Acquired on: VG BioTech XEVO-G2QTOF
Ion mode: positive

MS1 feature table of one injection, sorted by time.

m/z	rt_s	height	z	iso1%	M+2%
491.303	693	2.2e2	-	-	-
855.563	693	1.7e2	-	-	-
832.633	693	1.6e2	-	-	-
591.413	693	1.5e2	-	-	-
102.072	693	1.2e2	-	-	-
590.418	694	3.2e2	-	-	-
235.179	694	3.0e2	-	-	-
114.091	694	1.7e2	-	-	-
789.609	694	1.3e2	-	-	-
191.965	694	1.1e2	-	-	-
785.457	696	2.6e2	-	-	-
722.508	696	2.0e2	-	-	-
503.346	696	2.0e2	-	-	-
353.210	696	2.0e2	-	-	-
112.019	696	1.8e2	-	-	-
468.274	696	1.7e2	-	-	-
277.107	696	1.5e2	-	-	-
184.989	696	1.4e2	-	-	-
663.440	696	1.2e2	-	-	-
941.633	696	2.6e2	-	-	-
236.964	696	2.6e2	-	-	-
854.552	696	2.4e2	-	-	-
855.576	696	2.4e2	-	-	-
941.588	696	1.2e2	-	-	-
678.467	697	2.8e2	-	-	-
234.963	697	2.6e2	-	-	-
236.960	697	2.3e2	-	-	-
135.080	697	2.1e2	-	-	-
132.138	697	1.4e2	-	-	-
502.345	697	1.4e2	-	-	-
508.458	697	1.1e2	-	-	-
335.190	697	2.3e2	-	-	-
612.511	697	2.2e2	-	-	-
182.189	697	1.2e2	-	-	-
490.794	698	2.9e2	-	-	-
590.403	698	1.7e2	-	-	-
222.849	698	1.7e2	-	-	-
568.498	698	1.3e2	-	-	-
898.573	698	1.3e2	-	-	-
102.076	698	1.2e2	-	-	-
347.187	698	1.7e2	-	-	-
809.554	699	2.6e2	-	-	-
135.083	699	1.8e2	-	-	-
607.293	699	1.3e2	-	-	-
275.126	699	1.3e2	-	-	-
254.154	699	2.9e2	-	-	-
233.078	699	2.4e2	-	-	-
677.472	700	3.1e2	-	-	-
129.108	700	1.7e2	-	-	-
225.170	700	1.3e2	-	-	-
337.209	700	1.2e2	-	-	-
414.305	700	1.2e2	-	-	-
633.443	700	2.5e2	1	58	-
363.153	700	2.1e2	-	-	-
136.020	700	1.9e2	-	-	-
766.522	700	1.8e2	-	-	-
349.187	701	2.5e2	-	-	-
367.177	701	1.9e2	-	-	-
351.200	701	1.6e2	-	-	-
207.153	701	1.4e2	-	-	-
425.159	702	2.2e2	-	-	-
420.319	702	2.1e2	-	-	-
565.142	702	2.0e2	-	-	-
281.300	702	1.9e2	-	-	-
149.024	702	1.4e2	-	-	-
236.967	702	1.3e2	-	-	-
441.299	702	1.4e2	-	-	-
130.154	702	1.4e2	-	-	-
100.074	704	3.1e2	-	-	-
231.096	704	1.9e2	-	-	-
363.164	704	1.6e2	-	-	-
281.243	704	1.5e2	-	-	-
369.189	704	1.4e2	-	-	-
222.851	704	1.2e2	-	-	-
367.189	705	3.4e2	-	-	-
422.312	705	1.4e2	-	-	-
458.280	705	1.3e2	-	-	-
419.325	705	2.0e2	-	-	-
419.302	706	1.8e2	-	-	-
353.217	706	1.7e2	-	-	-
385.202	706	1.4e2	-	-	-
365.152	706	2.0e2	-	-	-
207.157	706	1.3e2	-	-	-
637.411	707	3.4e2	-	-	-
501.366	707	1.6e2	-	-	-
337.216	707	1.4e2	-	-	-
70.064	707	1.3e2	-	-	-
182.192	707	1.3e2	-	-	-
170.092	707	1.2e2	-	-	-
179.066	707	1.1e2	-	-	-
365.173	707	3.0e2	-	-	-
200.164	707	2.5e2	-	-	-
236.144	707	3.2e2	-	-	-
234.961	707	2.3e2	-	-	-
191.958	707	2.0e2	-	-	-
187.123	707	1.7e2	-	-	-
809.553	707	1.2e2	-	-	-
637.427	708	2.0e2	-	-	-
457.272	708	1.8e2	-	-	-
471.286	708	1.8e2	-	-	-
415.186	708	1.6e2	-	-	-
728.182	708	1.5e2	-	-	-
146.978	708	3.2e2	-	-	-
354.408	708	2.1e2	-	-	-
149.020	708	1.4e2	-	-	-
143.125	709	3.0e2	-	-	-
365.164	709	1.9e2	-	-	-
102.075	709	1.9e2	-	-	-
100.073	709	1.3e2	-	-	-
254.152	709	3.3e2	1	30	-
813.493	709	2.6e2	1	52	-
234.966	710	2.3e2	-	-	-
112.018	710	1.7e2	-	-	-
122.926	710	1.6e2	-	-	-
158.114	710	1.5e2	-	-	-
102.091	710	1.4e2	-	-	-
413.176	710	1.5e2	-	-	-
179.062	710	1.2e2	-	-	-
351.195	711	2.8e2	-	-	-
381.164	711	2.5e2	-	-	-
233.081	711	2.4e2	-	-	-
363.163	711	1.6e2	-	-	-
1013.667	713	2.0e2	-	-	-
399.198	713	1.8e2	-	-	-
570.342	713	1.3e2	-	-	-
971.657	714	1.7e2	-	-	-
267.267	714	1.3e2	-	-	-
226.183	714	1.3e2	-	-	-
494.344	714	1.2e2	-	-	-
321.130	714	1.2e2	-	-	-
399.189	714	2.6e2	-	-	-
504.797	714	2.0e2	-	-	-
347.182	714	1.7e2	-	-	-
482.792	714	1.6e2	-	-	-
377.139	714	1.5e2	-	-	-
559.883	714	1.4e2	-	-	-
279.089	714	1.1e2	-	-	-
926.609	715	2.5e2	-	-	-
236.962	715	2.3e2	-	-	-
493.836	715	2.2e2	-	-	-
184.985	715	1.7e2	-	-	-
425.151	715	1.4e2	-	-	-
570.350	715	3.1e2	-	-	-
422.303	715	2.1e2	-	-	-
189.960	715	2.1e2	-	-	-
354.414	715	1.9e2	-	-	-
135.079	715	1.7e2	-	-	-
525.219	716	2.5e2	-	-	-
882.581	716	1.6e2	-	-	-
142.100	716	1.5e2	-	-	-
234.965	716	2.2e2	-	-	-
353.211	716	1.8e2	-	-	-
379.153	716	1.7e2	-	-	-
337.215	716	1.5e2	-	-	-
114.093	716	1.4e2	-	-	-
129.066	716	1.4e2	-	-	-
537.871	716	1.4e2	-	-	-
139.913	716	1.3e2	-	-	-
860.670	716	1.2e2	-	-	-
354.404	717	2.3e2	-	-	-
750.513	717	2.3e2	-	-	-
751.519	717	2.1e2	-	-	-
207.158	717	1.8e2	-	-	-
1014.680	717	1.5e2	-	-	-
570.331	717	1.4e2	-	-	-
515.854	717	2.2e2	-	-	-
882.614	717	1.9e2	-	-	-
235.177	717	1.8e2	-	-	-
236.966	718	2.5e2	-	-	-
236.140	718	2.3e2	-	-	-
207.163	718	1.8e2	-	-	-
275.124	718	1.6e2	-	-	-
225.164	718	1.5e2	-	-	-
728.571	718	1.3e2	-	-	-
1057.695	718	1.3e2	-	-	-
281.290	718	1.1e2	-	-	-
289.133	718	1.9e2	-	-	-
640.541	718	1.7e2	-	-	-
88.076	718	1.1e2	-	-	-
839.588	718	1.1e2	-	-	-
596.506	719	1.9e2	-	-	-
570.848	719	1.4e2	-	-	-
1013.694	719	1.3e2	-	-	-
203.182	719	1.2e2	-	-	-
337.207	719	1.2e2	-	-	-
200.166	719	1.2e2	-	-	-
347.172	719	1.2e2	-	-	-
231.098	719	3.1e2	-	-	-
182.187	719	1.9e2	-	-	-
516.357	719	1.2e2	-	-	-
485.346	719	1.2e2	-	-	-
112.088	721	3.5e2	-	-	-
881.585	721	3.2e2	-	-	-
529.390	721	2.5e2	-	-	-
353.207	721	2.4e2	-	-	-
231.104	721	1.7e2	-	-	-
184.984	721	1.5e2	-	-	-
750.542	721	1.4e2	-	-	-
233.072	721	1.2e2	-	-	-
527.322	721	1.1e2	-	-	-
171.151	722	2.9e2	-	-	-
573.404	722	2.0e2	-	-	-
111.020	722	1.7e2	-	-	-
103.955	722	1.2e2	-	-	-
969.619	722	1.1e2	-	-	-
529.375	722	2.2e2	-	-	-
233.082	722	1.7e2	-	-	-
381.160	722	1.7e2	-	-	-
281.295	722	1.6e2	-	-	-
548.330	722	1.5e2	-	-	-
132.139	722	1.4e2	-	-	-
837.580	723	3.5e2	-	-	-
367.188	723	2.9e2	-	-	-
525.221	723	2.2e2	1	44	-
525.236	723	2.1e2	-	-	-
187.124	723	2.0e2	-	-	-
130.159	724	3.2e2	-	-	-
279.092	724	1.7e2	-	-	-
236.145	724	1.6e2	-	-	-
198.146	724	1.2e2	-	-	-
617.452	724	2.9e2	-	-	-
351.195	724	2.9e2	-	-	-
363.152	724	2.0e2	-	-	-
86.077	724	1.2e2	-	-	-
509.205	725	1.6e2	-	-	-
170.098	725	1.2e2	-	-	-
236.965	725	2.9e2	-	-	-
472.440	725	2.1e2	-	-	-
112.019	725	1.7e2	-	-	-
225.167	725	1.6e2	-	-	-
164.932	725	1.2e2	-	-	-
146.982	726	3.2e2	-	-	-
143.126	726	3.1e2	-	-	-
485.351	726	2.7e2	-	-	-
114.090	726	2.3e2	-	-	-
275.119	726	1.8e2	-	-	-
429.240	726	1.8e2	-	-	-
100.072	726	1.6e2	-	-	-
187.131	726	1.5e2	-	-	-
527.227	726	1.4e2	-	-	-
184.133	726	2.8e2	-	-	-
354.411	726	2.5e2	-	-	-
207.158	726	1.6e2	-	-	-
422.297	727	1.2e2	-	-	-
383.183	727	2.3e2	-	-	-
236.141	727	2.1e2	-	-	-
185.112	727	2.0e2	-	-	-
353.214	727	1.4e2	-	-	-
189.964	727	1.3e2	-	-	-
102.076	729	2.5e2	-	-	-
234.958	729	2.1e2	-	-	-
381.173	729	2.0e2	-	-	-
191.958	729	1.9e2	-	-	-
367.184	730	3.0e2	-	-	-
235.178	730	1.5e2	-	-	-
363.157	730	2.9e2	-	-	-
122.924	730	1.8e2	-	-	-
428.998	730	1.5e2	-	-	-
350.178	730	1.4e2	-	-	-
351.175	730	1.2e2	-	-	-
124.088	731	3.4e2	-	-	-
338.334	731	3.0e2	-	-	-
254.156	731	2.6e2	-	-	-
365.164	731	2.3e2	-	-	-
121.064	731	2.3e2	-	-	-
182.193	731	1.7e2	-	-	-
136.021	731	2.7e2	-	-	-
236.138	731	1.9e2	-	-	-
184.986	731	1.9e2	-	-	-
158.118	732	2.2e2	-	-	-
233.081	732	2.0e2	-	-	-
351.199	732	2.0e2	-	-	-
336.201	732	1.3e2	-	-	-
140.103	732	1.2e2	-	-	-
200.164	733	2.5e2	-	-	-
321.133	733	1.6e2	-	-	-
369.206	733	1.1e2	-	-	-
207.161	733	1.6e2	-	-	-
383.179	734	1.2e2	-	-	-
363.145	734	2.4e2	-	-	-
251.183	734	1.8e2	-	-	-
254.152	735	3.2e2	-	-	-
353.207	735	2.2e2	1	32	-
225.170	735	2.0e2	-	-	-
235.134	735	1.4e2	-	-	-
871.178	735	1.1e2	-	-	-
245.120	735	3.1e2	-	-	-
112.017	735	1.1e2	-	-	-
565.152	735	2.8e2	-	-	-
349.188	735	1.9e2	-	-	-
354.415	736	1.8e2	-	-	-
338.337	736	2.3e2	-	-	-
231.098	736	2.2e2	-	-	-
100.076	736	1.9e2	-	-	-
129.064	736	1.4e2	-	-	-
112.086	738	2.8e2	-	-	-
207.158	738	1.8e2	-	-	-
399.197	738	1.3e2	-	-	-
236.147	739	2.6e2	-	-	-
122.928	739	1.4e2	-	-	-
277.099	739	1.2e2	-	-	-
335.189	739	1.4e2	-	-	-
142.097	739	1.3e2	-	-	-
226.176	739	1.2e2	-	-	-
129.109	739	1.2e2	-	-	-
363.146	740	1.7e2	-	-	-
189.960	740	1.6e2	-	-	-
383.182	740	1.4e2	-	-	-
354.403	740	2.5e2	-	-	-
236.143	740	2.5e2	-	-	-
413.179	740	1.6e2	-	-	-
565.140	740	1.5e2	-	-	-
231.100	741	2.3e2	-	-	-
279.099	741	1.6e2	-	-	-
111.020	742	2.2e2	-	-	-
143.124	742	2.1e2	-	-	-
338.343	742	1.3e2	-	-	-
275.988	742	1.2e2	-	-	-
429.000	742	1.8e2	-	-	-
70.066	742	1.3e2	-	-	-
129.061	742	1.3e2	-	-	-
363.153	742	1.9e2	-	-	-
525.244	742	1.9e2	-	-	-
103.957	743	1.9e2	-	-	-
140.109	743	1.2e2	-	-	-
349.170	743	3.1e2	-	-	-
233.076	743	2.6e2	-	-	-
350.184	743	1.2e2	-	-	-
231.107	743	1.1e2	-	-	-
379.145	743	1.1e2	-	-	-
367.189	744	3.5e2	-	-	-
366.368	744	2.8e2	-	-	-
191.960	744	1.6e2	-	-	-
170.093	744	1.3e2	-	-	-
537.160	745	3.4e2	1	42	-
525.218	745	2.7e2	-	-	-
187.127	745	2.2e2	-	-	-
140.104	745	1.3e2	-	-	-
254.156	747	2.8e2	-	-	-
353.209	747	2.4e2	-	-	-
142.101	747	1.8e2	-	-	-
415.182	747	1.5e2	-	-	-
429.237	748	2.5e2	-	-	-
233.085	748	1.8e2	-	-	-
111.022	748	2.2e2	-	-	-
231.096	748	2.1e2	-	-	-
560.086	748	2.0e2	-	-	-
233.072	748	1.5e2	-	-	-
102.075	748	1.2e2	-	-	-
321.136	748	1.2e2	-	-	-
559.113	748	2.2e2	-	-	-
143.121	748	1.6e2	-	-	-
381.166	749	1.7e2	-	-	-
279.098	749	1.3e2	-	-	-
340.358	749	1.4e2	-	-	-
337.216	750	1.9e2	-	-	-
207.166	750	1.3e2	-	-	-
536.189	750	2.1e2	-	-	-
146.983	751	2.7e2	-	-	-
363.152	752	2.2e2	-	-	-
353.202	752	1.9e2	-	-	-
225.173	752	1.2e2	-	-	-
129.066	752	1.6e2	-	-	-
273.171	752	1.3e2	-	-	-
231.100	753	2.4e2	-	-	-
207.160	753	1.7e2	-	-	-
136.021	753	1.6e2	-	-	-
425.160	753	1.6e2	-	-	-
142.095	753	1.6e2	-	-	-
429.231	753	1.1e2	-	-	-
363.160	755	2.7e2	-	-	-
235.180	755	2.6e2	-	-	-
200.163	755	3.2e2	-	-	-
525.229	755	2.5e2	-	-	-
170.098	755	2.1e2	-	-	-
321.131	755	1.2e2	-	-	-
365.156	756	1.7e2	-	-	-
411.211	756	1.2e2	-	-	-
338.342	756	1.7e2	-	-	-
399.201	757	2.2e2	-	-	-
191.967	757	1.2e2	-	-	-
225.168	757	1.9e2	-	-	-
415.188	757	1.5e2	-	-	-
170.092	757	1.1e2	-	-	-
365.174	758	2.8e2	-	-	-
321.141	758	2.1e2	-	-	-
102.093	758	1.2e2	-	-	-
728.175	758	1.2e2	-	-	-
130.121	758	1.1e2	-	-	-
236.966	759	3.4e2	-	-	-
200.126	759	2.8e2	-	-	-
428.999	759	2.2e2	-	-	-
198.152	759	1.6e2	-	-	-
182.192	759	1.3e2	-	-	-
191.959	759	1.2e2	-	-	-
102.090	759	1.2e2	-	-	-
565.143	760	2.0e2	-	-	-
182.189	760	1.8e2	-	-	-
111.091	760	1.4e2	-	-	-
363.157	760	3.0e2	-	-	-
